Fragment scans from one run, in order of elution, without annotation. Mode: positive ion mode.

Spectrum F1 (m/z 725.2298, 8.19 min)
strong (>30%): 621.0378 725.2252
medium (5-30%): 59.0629 195.0347 427.0199 603.0330 643.5185 665.0088
weak (<5%): 232.9846 253.0880 324.9101 444.9987 445.0326 448.9971 578.5030 643.5414 643.5782 664.9774

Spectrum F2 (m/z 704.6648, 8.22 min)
strong (>30%): 704.6638
medium (5-30%): 59.0629 184.0746
weak (<5%): 185.0781 262.2481 280.2534 311.2960 628.5979 669.5925 702.2848

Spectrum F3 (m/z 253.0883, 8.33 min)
strong (>30%): 59.0632 116.9686 195.0365
medium (5-30%): 134.9781 253.0898
weak (<5%): 88.9374 114.9532 152.9896

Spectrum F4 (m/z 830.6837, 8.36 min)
strong (>30%): 830.6939
medium (5-30%): 184.0741 650.6384 668.6525 772.5713 772.6171 778.5983 787.5543 812.6756 823.6619
weak (<5%): 185.0758 264.2679 632.6229 639.6143 640.6057 654.6161 655.6049 689.5842 764.5885 771.4446 778.6287 795.6999 821.6852 821.7047 822.7040 823.7191 824.6669 828.0085

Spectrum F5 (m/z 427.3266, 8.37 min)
strong (>30%): 427.3296
medium (5-30%): 162.9467 222.0230 264.2704 418.3230
weak (<5%): 57.0731 71.0712 86.0969 93.0719 118.9231 135.9168 136.9317 180.9641 184.0753 232.9907 240.0375 265.2755 295.2031 308.2086 324.9096 344.9818 364.1590 376.3973 397.7918 406.3326 418.8341

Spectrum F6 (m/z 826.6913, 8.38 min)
strong (>30%): 184.0737 815.6973
medium (5-30%): 654.6114 778.6031 816.6935
weak (<5%): 779.6112

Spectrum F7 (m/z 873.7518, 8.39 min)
strong (>30%): 815.6972
medium (5-30%): 184.0740 873.7502

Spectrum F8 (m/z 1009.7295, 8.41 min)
strong (>30%): 815.6967
medium (5-30%): 184.0739 1009.7217

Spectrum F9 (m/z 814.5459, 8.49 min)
strong (>30%): 184.0737 217.0183 620.5285 796.6910
medium (5-30%): 185.0768 218.0222 264.2699 265.2729 619.5244 634.6374
weak (<5%): 615.6288 616.6266 633.6325

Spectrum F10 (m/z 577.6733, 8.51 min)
strong (>30%): 149.1331 247.2404 265.2489
medium (5-30%): 71.0904 195.0313

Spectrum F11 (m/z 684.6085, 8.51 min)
strong (>30%): 88.0771 648.6342 666.6359
medium (5-30%): 281.2424 282.2801 316.2928 411.3113 429.0915 630.6179 667.5721
weak (<5%): 59.0640 70.0693 264.2672 280.2652 300.2996 341.0313 355.0673 384.3839 440.4126 467.3629

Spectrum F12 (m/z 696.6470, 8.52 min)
strong (>30%): 100.1135 696.6450
medium (5-30%): 323.2240 581.5402 636.4944
weak (<5%): 83.0872 295.1969 296.1969 313.2109 324.2287 369.3513 380.2511 397.2675 579.5338 580.4818

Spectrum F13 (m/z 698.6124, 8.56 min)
strong (>30%): 369.3513 698.6035
medium (5-30%): 295.2263 663.5690
weak (<5%): 135.1169 147.1175 161.1323 243.2102 259.2414 277.2147 323.2248 605.5495 680.6449

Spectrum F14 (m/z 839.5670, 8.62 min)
strong (>30%): 217.0185 645.5411 839.5722
medium (5-30%): 656.6196 780.6150
weak (<5%): 184.0738 643.4500 655.6181 779.6074

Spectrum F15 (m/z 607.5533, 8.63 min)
strong (>30%): 607.5538
medium (5-30%): 589.6113
weak (<5%): 95.0861 266.2822 267.2857 268.2749 284.2937 285.3022 340.3554 341.3588 413.0659 413.2642 605.6664

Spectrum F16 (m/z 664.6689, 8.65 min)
strong (>30%): 664.6698
medium (5-30%): 59.0630 629.5294 646.6384
weak (<5%): 262.2535 264.2758 278.2823 279.2862 280.2882 297.2999 339.2865 369.3609 377.2570 495.2624 496.2528 552.3420 584.4852 588.6091 605.0712 606.6216 608.3868 608.4047 616.6248 628.6227 629.5597 646.5609 647.5305 647.5556

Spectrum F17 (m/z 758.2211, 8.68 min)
strong (>30%): 758.2186
medium (5-30%): 184.0733 281.0502 341.0173 355.0683 415.0363 429.0868 503.1072
weak (<5%): 147.0662 207.0316 221.0839 266.9979 295.0996 299.0608 326.9656 359.0268 369.1232 475.0059 741.1899

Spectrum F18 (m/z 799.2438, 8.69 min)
strong (>30%): 217.0175 411.0459 605.0731 799.2462
medium (5-30%): 587.0570
weak (<5%): 59.0631 184.0728 393.0347 781.0850

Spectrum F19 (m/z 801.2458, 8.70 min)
strong (>30%): 184.0728 801.2447
medium (5-30%): 59.0622 217.0178 411.0451 412.0515 413.0507
weak (<5%): 195.0354 218.0209 219.0221 589.0502 605.0918 606.0693 607.0571 607.0803 658.6002 660.6667 771.1367 783.0547 783.0789 783.6766

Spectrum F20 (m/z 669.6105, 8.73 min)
strong (>30%): 59.0630 651.6460
medium (5-30%): 264.2698 282.2796 283.2827 318.3009 633.6356
weak (<5%): 265.2731 300.2882 301.2936 319.3026 368.3874 650.6379

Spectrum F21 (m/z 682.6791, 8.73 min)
strong (>30%): 682.6799
medium (5-30%): 59.0629 624.6298 665.4584
weak (<5%): 59.0830 411.2925 429.3762 552.3392 553.3248 619.6066 619.6223 619.6381 664.6223 665.4963 665.5878 680.4853

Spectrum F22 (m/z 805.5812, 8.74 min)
strong (>30%): 195.0362
medium (5-30%): 116.9714 184.0733 341.2977 342.3101 359.3204 360.3175 361.3250 429.2521 430.2549 745.4588 745.5103 746.4792
weak (<5%): 359.3066 485.4017 486.3724 619.5211 621.4997 622.4733 633.5507 658.6111 660.6064 770.5519 788.5524

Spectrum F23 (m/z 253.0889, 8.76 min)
strong (>30%): 59.0632 116.9681 195.0357
medium (5-30%): 134.9784 253.0896
weak (<5%): 88.9377 114.9524 152.9890

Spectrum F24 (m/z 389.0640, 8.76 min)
strong (>30%): 195.0359
medium (5-30%): 116.9679 371.0524 389.0652
weak (<5%): 134.9793 152.9891

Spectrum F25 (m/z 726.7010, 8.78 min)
strong (>30%): 726.7055
medium (5-30%): 59.0619 371.3586 551.4938 579.5410 611.5389 667.4949 668.6313 708.6845
weak (<5%): 195.0392 253.2098 369.3674 441.2355 453.3540 620.6315 650.5229 691.6071

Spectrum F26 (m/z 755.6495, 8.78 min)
strong (>30%): 755.6487
medium (5-30%): 59.0621 695.5293
weak (<5%): 184.0755 323.2273 635.4688 635.4965 635.5168 670.6107 695.4919 696.4981 696.5281

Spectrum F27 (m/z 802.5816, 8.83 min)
strong (>30%): 341.3045 359.3146 427.2505
medium (5-30%): 184.0732 267.2676 483.3865 785.5592 802.5838
weak (<5%): 285.2784 767.5484

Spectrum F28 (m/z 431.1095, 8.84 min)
strong (>30%): 195.0360 237.0832
medium (5-30%): 116.9682 431.1121
weak (<5%): 134.9765

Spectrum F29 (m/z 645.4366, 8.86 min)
strong (>30%): 342.3083 343.3107 610.5745
medium (5-30%): 341.3040 344.3134 608.5667 609.5649 628.5847 645.4412
weak (<5%): 607.5605

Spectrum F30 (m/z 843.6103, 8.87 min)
strong (>30%): 184.0727 649.5621 843.6021
medium (5-30%): 217.0180 218.0214 648.5576 723.5366 825.7173
weak (<5%): 59.0618 125.0007 195.0394 647.5613 723.5572 724.5425 783.5938 785.5811 840.9829

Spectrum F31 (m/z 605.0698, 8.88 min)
strong (>30%): 217.0174 411.0471
weak (<5%): 218.8887 264.2724

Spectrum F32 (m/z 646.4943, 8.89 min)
strong (>30%): 611.5771
medium (5-30%): 342.3086 343.3110 344.3153 345.3157 609.5724 610.5715
weak (<5%): 341.3044 629.5785

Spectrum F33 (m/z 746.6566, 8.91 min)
strong (>30%): 122.0816 184.0723
medium (5-30%): 197.0833 339.2910 664.5317 711.1906 711.6151 711.6412 729.6251
weak (<5%): 104.0695 310.3073 389.2030 547.3353 607.5743 685.5239 744.2029

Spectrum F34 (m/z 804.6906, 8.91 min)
strong (>30%): 184.0734 341.3041 359.3160 360.3199 428.2546 429.2496
medium (5-30%): 267.2694 268.2695 342.3071 343.3133 361.3201 427.2498 483.3875 607.5688 787.5397 787.5689
weak (<5%): 484.3852 745.4583 769.5363 802.0922

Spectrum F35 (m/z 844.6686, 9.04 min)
strong (>30%): 184.0729 195.0353 786.5977
medium (5-30%): 116.9691
weak (<5%): 185.0772 632.6213 650.5631 784.4730 784.6000

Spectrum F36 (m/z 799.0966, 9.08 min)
strong (>30%): 217.0180 411.0465 605.0748
medium (5-30%): 587.0580 799.1028
weak (<5%): 393.0374

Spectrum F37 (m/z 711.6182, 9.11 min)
strong (>30%): 59.0627 711.6195
weak (<5%): 60.0662 635.6509 653.6567 694.6192 709.3862

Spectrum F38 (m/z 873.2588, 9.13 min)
strong (>30%): 873.2654
medium (5-30%): 59.0631 184.0723
weak (<5%): 185.0761 195.0373 253.0883 411.0307 679.3600 815.4551 815.6830 856.5078 870.4185

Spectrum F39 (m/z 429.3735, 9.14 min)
strong (>30%): 429.3724
medium (5-30%): 165.0907 195.0362 371.0550
weak (<5%): 59.0632 116.9665 137.0956 149.0953 163.1102 173.0980 175.1163 177.0952 177.1331 191.1084 205.1210 217.1609 219.1365 235.0654 275.2050 289.2148 303.2434 319.2020 328.9951 331.2660 373.3164 383.3308 401.3328 411.3651

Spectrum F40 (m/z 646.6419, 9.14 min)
strong (>30%): 646.6469
medium (5-30%): 264.2694 278.2843 611.5778 628.6414
weak (<5%): 261.2639 266.2828 282.2723 282.2872 292.2994 292.3292 296.2924 310.3107 343.2962 343.3152 344.3103 347.1760 368.3839 370.3297 370.3594 382.3999 453.0992 609.5627 610.5759 611.6155 616.6329 628.9939 629.5905

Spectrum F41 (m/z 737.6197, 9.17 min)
strong (>30%): 737.6204
medium (5-30%): 59.0625 679.5624 702.5831
weak (<5%): 178.9993 180.0123 264.2671 337.2440 413.2524 431.2855 432.2812 434.2633 450.2892 579.5402 677.4883 677.5319 684.5522 684.5729 720.5100 720.5214 720.5839 720.6066 735.2285

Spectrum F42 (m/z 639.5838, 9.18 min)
strong (>30%): 195.0341 604.5336 621.5800 621.6024 622.3123
medium (5-30%): 59.0629 237.0894 311.3025 339.2987 341.3237 342.3139 369.3513 445.2707 445.3547 445.3825 454.1432 501.3502 501.3817 510.1850 535.8514 579.4484 581.3423 621.4159 622.2924 622.3346 622.4947
weak (<5%): 450.9277 510.1627

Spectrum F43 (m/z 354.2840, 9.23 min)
strong (>30%): 103.0758 175.1325 354.2853
medium (5-30%): 59.0508 337.2559
weak (<5%): 57.0753 87.0427 87.0509 89.0622 101.0992 119.0720 163.1322 163.1429 163.1483 195.0512 217.1976 232.9806 233.9822 273.2714 291.2002 293.0081 294.0055 319.2725 336.0551 337.1517

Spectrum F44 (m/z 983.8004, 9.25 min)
strong (>30%): 429.3718 445.3680 983.7971
medium (5-30%): 430.3778
weak (<5%): 403.3551 503.4223 789.6252

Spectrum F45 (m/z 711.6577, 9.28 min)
strong (>30%): 711.6539
medium (5-30%): 59.0630 680.6232
weak (<5%): 343.2186 411.3414 412.3508 437.3578 438.3483 438.3731 524.4720 550.4966 578.5220

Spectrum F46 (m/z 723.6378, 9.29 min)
strong (>30%): 723.6343
medium (5-30%): 59.0627
weak (<5%): 323.2250 335.2107 608.5595 663.5101 663.5399 664.6210 664.6537 681.5435 706.5059 721.3144

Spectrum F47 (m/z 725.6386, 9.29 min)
strong (>30%): 725.6338
medium (5-30%): 59.0624
weak (<5%): 100.1137 195.0348 195.0449 285.2718 542.4868 665.5081 665.6359 666.4660 666.4843 708.6364

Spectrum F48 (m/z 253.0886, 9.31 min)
strong (>30%): 59.0632 116.9684 195.0361
medium (5-30%): 134.9784 253.0894
weak (<5%): 88.9382 114.9529 152.9893

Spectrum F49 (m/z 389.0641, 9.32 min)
strong (>30%): 195.0360
medium (5-30%): 116.9683 371.0541 389.0628
weak (<5%): 134.9785

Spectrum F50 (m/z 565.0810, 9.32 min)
strong (>30%): 371.0532
medium (5-30%): 195.0356 329.0066 565.0844
weak (<5%): 116.9671 268.9454 310.9948 353.0450

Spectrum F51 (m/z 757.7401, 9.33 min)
strong (>30%): 675.5870 757.7369
medium (5-30%): 100.1130 337.2412 338.2448 697.5892
weak (<5%): 55.0607 83.0889 184.0717 355.2503 356.2527 357.2672 397.2932 642.5747 653.5617 696.5773 722.5859 727.5633

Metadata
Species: Homo sapiens
Material: fasted plasma
Clinical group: bipolar disorder (type I)
Method: positive mode QTOF
Project: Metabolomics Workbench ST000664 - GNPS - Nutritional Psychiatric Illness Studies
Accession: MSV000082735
